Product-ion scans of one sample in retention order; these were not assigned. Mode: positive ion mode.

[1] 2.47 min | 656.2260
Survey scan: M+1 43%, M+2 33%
m/z | 52.6747 | 66.1198 | 69.7077 | 78.3846 | 91.0580 | 92.1557 | 161.4795 | 290.7823 | 320.4663 | 398.7755
rel_int | 55 | 63 | 67 | 56 | 100 | 73 | 66 | 67 | 61 | 69

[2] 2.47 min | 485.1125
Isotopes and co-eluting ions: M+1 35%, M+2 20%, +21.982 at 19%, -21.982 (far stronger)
m/z | 52.0800 | 76.8857 | 139.0454 | 245.9171 | 328.8735 | 434.9145 | 485.1126
rel_int | 57 | 60 | 65 | 80 | 71 | 85 | 100

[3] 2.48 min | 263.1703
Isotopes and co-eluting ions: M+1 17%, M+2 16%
m/z | 85.0557 | 101.0089 | 113.8903 | 119.0192 | 120.0350 | 137.0297 | 161.0406 | 161.0660 | 179.0526 | 179.0765 | 203.1127 | 221.1237
rel_int | 4 | 8 | 5 | 100 | 6 | 56 | 10 | 100 | 10 | 87 | 6 | 6

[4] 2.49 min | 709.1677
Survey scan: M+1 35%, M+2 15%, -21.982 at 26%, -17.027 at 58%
m/z | 53.9970 | 69.9255 | 261.9348 | 317.1261 | 530.1328 | 531.3978 | 578.0910 | 585.7064 | 625.8035 | 709.1617
rel_int | 46 | 51 | 47 | 51 | 54 | 57 | 66 | 67 | 64 | 100

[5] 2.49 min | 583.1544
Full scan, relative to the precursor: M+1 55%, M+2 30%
m/z | 59.0444 | 91.0581 | 121.8902 | 236.2473 | 357.2740 | 407.7408 | 414.9046 | 536.1307
rel_int | 17 | 100 | 17 | 18 | 23 | 24 | 21 | 23

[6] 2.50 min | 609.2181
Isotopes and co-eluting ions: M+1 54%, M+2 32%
m/z | 56.0084 | 59.0613 | 159.9032 | 303.0608 | 527.7019
rel_int | 3 | 100 | 3 | 3 | 4

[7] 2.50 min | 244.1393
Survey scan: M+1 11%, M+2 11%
m/z | 101.0091 | 119.0192 | 137.0295 | 142.0350 | 160.0455 | 161.0659 | 179.0764 | 184.0815
rel_int | 5 | 100 | 65 | 60 | 30 | 88 | 71 | 5

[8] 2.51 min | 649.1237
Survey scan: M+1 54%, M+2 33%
m/z | 58.9596 | 73.9350 | 87.8989 | 104.9230 | 123.0600 | 215.1747 | 272.7446 | 300.6787 | 347.2244 | 496.0130 | 532.5601 | 620.0903
rel_int | 71 | 86 | 90 | 94 | 73 | 100 | 90 | 87 | 86 | 92 | 93 | 86

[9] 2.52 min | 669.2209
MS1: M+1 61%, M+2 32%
m/z | 59.0613 | 169.2127 | 332.1734 | 348.8894 | 578.5892
rel_int | 100 | 8 | 7 | 7 | 8

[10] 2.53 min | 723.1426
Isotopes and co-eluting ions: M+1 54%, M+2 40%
m/z | 59.7283 | 78.5721 | 88.1824 | 90.3231 | 96.8751 | 101.8302 | 506.3640
rel_int | 75 | 88 | 81 | 100 | 85 | 86 | 97

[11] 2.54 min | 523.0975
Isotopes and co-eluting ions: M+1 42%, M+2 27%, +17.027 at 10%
m/z | 68.9202 | 73.0476 | 91.0580 | 93.0579 | 94.9221 | 111.0851 | 163.9251 | 167.0555 | 169.0513 | 309.8362 | 359.0273 | 383.2196 | 418.9957
rel_int | 4 | 18 | 100 | 4 | 4 | 4 | 4 | 9 | 4 | 4 | 9 | 5 | 8

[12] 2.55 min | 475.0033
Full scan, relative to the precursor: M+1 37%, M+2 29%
m/z | 91.0580 | 112.9175 | 391.0480 | 427.2867 | 475.0063
rel_int | 100 | 14 | 15 | 15 | 17

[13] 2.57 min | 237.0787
m/z | 126.0833 | 152.8194 | 155.9838 | 195.1378 | 223.0628 | 237.0793
rel_int | 8 | 7 | 8 | 9 | 22 | 100

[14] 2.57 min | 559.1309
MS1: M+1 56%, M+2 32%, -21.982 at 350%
m/z | 56.9279 | 62.9095 | 81.0541 | 101.0027 | 226.8655 | 370.0518 | 400.3983 | 559.1307
rel_int | 56 | 69 | 65 | 67 | 77 | 75 | 79 | 100

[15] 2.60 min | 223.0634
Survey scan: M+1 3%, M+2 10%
m/z | 91.0578 | 108.9620 | 115.9365 | 207.0325 | 223.0636
rel_int | 12 | 5 | 5 | 14 | 100

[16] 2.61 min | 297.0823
m/z | 56.9008 | 72.0782 | 73.0477 | 74.9277 | 91.0580 | 101.9603 | 146.0696 | 225.0430 | 243.0493 | 256.2629 | 266.9990 | 279.3279 | 281.0504 | 283.0300
rel_int | 4 | 4 | 4 | 5 | 19 | 6 | 5 | 14 | 6 | 24 | 20 | 5 | 35 | 100

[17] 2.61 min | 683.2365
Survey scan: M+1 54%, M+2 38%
m/z | 59.0612 | 63.7103 | 66.0502 | 68.8437 | 73.5570 | 92.3880 | 112.3701 | 133.4539 | 176.4832 | 183.8251 | 200.2614
rel_int | 100 | 26 | 23 | 29 | 24 | 33 | 29 | 26 | 37 | 29 | 29

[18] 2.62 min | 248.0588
m/z | 51.1173 | 62.8711 | 84.2817 | 152.7011 | 213.4264 | 225.0437 | 230.8421
rel_int | 20 | 27 | 23 | 26 | 24 | 100 | 24

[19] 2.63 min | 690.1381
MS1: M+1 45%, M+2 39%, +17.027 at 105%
m/z | 60.0601 | 91.0582 | 105.8650 | 167.0556 | 534.9697
rel_int | 26 | 53 | 28 | 51 | 100

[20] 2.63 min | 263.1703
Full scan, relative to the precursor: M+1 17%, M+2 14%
m/z | 101.0090 | 104.9929 | 119.0192 | 137.0295 | 148.0888 | 161.0406 | 161.0659 | 167.0696 | 167.9085 | 175.0823 | 179.0521 | 179.0766 | 203.1137
rel_int | 7 | 10 | 100 | 60 | 5 | 10 | 85 | 6 | 5 | 4 | 9 | 71 | 5

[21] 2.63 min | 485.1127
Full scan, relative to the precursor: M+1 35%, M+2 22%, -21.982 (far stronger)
m/z | 52.8258 | 55.4195 | 70.5290 | 73.5314 | 80.4148 | 84.1445 | 90.8013 | 296.1148 | 353.4046 | 485.1133
rel_int | 44 | 41 | 50 | 46 | 51 | 49 | 54 | 58 | 57 | 100

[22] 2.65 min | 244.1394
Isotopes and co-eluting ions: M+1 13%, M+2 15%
m/z | 101.0089 | 104.0730 | 119.0192 | 137.0294 | 142.0350 | 160.0454 | 161.0398 | 161.0659 | 179.0524 | 179.0764
rel_int | 10 | 4 | 100 | 62 | 66 | 40 | 4 | 92 | 5 | 74

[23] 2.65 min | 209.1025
m/z | 89.0654 | 107.0496 | 135.0805 | 149.0234 | 149.0449 | 167.0340 | 167.0555 | 169.0354 | 209.1016
rel_int | 2 | 4 | 64 | 94 | 9 | 5 | 100 | 3 | 6

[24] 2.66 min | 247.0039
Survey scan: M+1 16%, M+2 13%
m/z | 53.6514 | 56.8757 | 79.4788 | 80.4552 | 104.9926 | 124.0872 | 127.6281 | 141.7813 | 148.2900
rel_int | 16 | 17 | 19 | 20 | 100 | 47 | 19 | 20 | 19

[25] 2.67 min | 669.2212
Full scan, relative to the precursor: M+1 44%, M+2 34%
m/z | 56.9300 | 59.0613 | 76.9938 | 91.0581 | 232.2627 | 268.8475 | 286.8276 | 324.4025
rel_int | 15 | 100 | 19 | 26 | 18 | 19 | 20 | 21

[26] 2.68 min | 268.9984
m/z | 50.1928 | 52.7176 | 56.5073 | 66.8321 | 72.6410 | 82.2284 | 91.4640 | 95.9324 | 102.3387 | 104.9928 | 112.7071 | 151.7571 | 178.3021
rel_int | 15 | 17 | 17 | 17 | 16 | 19 | 20 | 17 | 17 | 100 | 18 | 20 | 20

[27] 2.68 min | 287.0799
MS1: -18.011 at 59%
m/z | 87.8622 | 90.8755 | 171.8383 | 227.0216
rel_int | 78 | 96 | 90 | 100

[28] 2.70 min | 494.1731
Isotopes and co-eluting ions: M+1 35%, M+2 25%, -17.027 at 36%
m/z | 51.2697 | 72.1034 | 86.6701 | 156.5946 | 232.9711 | 467.9977
rel_int | 62 | 70 | 72 | 81 | 100 | 79

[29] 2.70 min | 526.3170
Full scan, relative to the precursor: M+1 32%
m/z | 79.8856 | 89.9537 | 114.8857 | 127.9999 | 139.9819 | 169.8439 | 382.1037 | 475.3564
rel_int | 78 | 73 | 88 | 93 | 82 | 95 | 100 | 93

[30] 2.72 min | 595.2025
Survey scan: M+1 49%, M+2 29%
m/z | 59.0613 | 70.8814 | 83.0539 | 91.0580 | 96.0197 | 147.8829 | 247.7480 | 300.3748 | 498.8235
rel_int | 100 | 40 | 43 | 77 | 39 | 37 | 41 | 45 | 44

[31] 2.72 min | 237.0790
m/z | 57.2088 | 94.0454 | 151.6489 | 165.5096 | 201.6374 | 202.5315 | 214.1239 | 237.0793
rel_int | 51 | 54 | 53 | 59 | 68 | 67 | 63 | 100

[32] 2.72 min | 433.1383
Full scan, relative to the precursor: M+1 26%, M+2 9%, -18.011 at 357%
m/z | 100.9337 | 110.9985 | 158.1377 | 367.3877
rel_int | 88 | 85 | 86 | 100

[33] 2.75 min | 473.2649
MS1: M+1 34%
m/z | 59.0612 | 120.0442 | 165.1047 | 460.2660
rel_int | 81 | 78 | 83 | 100

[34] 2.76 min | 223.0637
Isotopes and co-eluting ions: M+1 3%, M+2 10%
m/z | 62.9088 | 168.8425 | 207.0324 | 223.0633
rel_int | 9 | 9 | 16 | 100

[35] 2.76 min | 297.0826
m/z | 61.9401 | 68.0931 | 91.0579 | 225.0424 | 256.2638 | 266.9987 | 281.0511 | 283.0305
rel_int | 6 | 5 | 25 | 14 | 17 | 25 | 35 | 100

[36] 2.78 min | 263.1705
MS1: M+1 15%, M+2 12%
m/z | 101.0089 | 104.9925 | 119.0192 | 133.9198 | 137.0297 | 161.0411 | 161.0659 | 179.0517 | 179.0764 | 189.9680
rel_int | 8 | 7 | 97 | 4 | 63 | 14 | 100 | 5 | 87 | 4

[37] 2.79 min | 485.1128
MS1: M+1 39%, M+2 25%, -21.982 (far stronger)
m/z | 70.0928 | 99.9148 | 135.9712 | 485.1100
rel_int | 48 | 64 | 61 | 100

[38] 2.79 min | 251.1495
m/z | 63.0348 | 103.0493 | 135.0805 | 149.0236 | 149.0453 | 167.0556 | 209.1023
rel_int | 7 | 7 | 22 | 19 | 14 | 100 | 19

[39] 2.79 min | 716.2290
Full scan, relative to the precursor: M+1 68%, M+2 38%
m/z | 91.0576 | 95.8727 | 418.7888 | 540.9911
rel_int | 100 | 85 | 96 | 100

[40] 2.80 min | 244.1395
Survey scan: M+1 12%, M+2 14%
m/z | 63.0369 | 88.0676 | 101.0090 | 119.0192 | 124.0238 | 137.0295 | 142.0350 | 143.0554 | 160.0454 | 161.0411 | 161.0659 | 179.0763 | 184.0821 | 202.0927
rel_int | 3 | 3 | 10 | 100 | 3 | 66 | 63 | 4 | 28 | 7 | 83 | 63 | 6 | 4

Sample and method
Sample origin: Homo sapiens
Mass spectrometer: Thermo Scientific Q Exactive Orbitrap
Sample: treatment: intracerebroventricular transplantation of allogeneic neural stem cells; material: cerebrospinal fluid; clinical group: secondary progressive multiple sclerosis; time: run-in start (before transplantation); method: lipidomics positive mode; time group: START
Study: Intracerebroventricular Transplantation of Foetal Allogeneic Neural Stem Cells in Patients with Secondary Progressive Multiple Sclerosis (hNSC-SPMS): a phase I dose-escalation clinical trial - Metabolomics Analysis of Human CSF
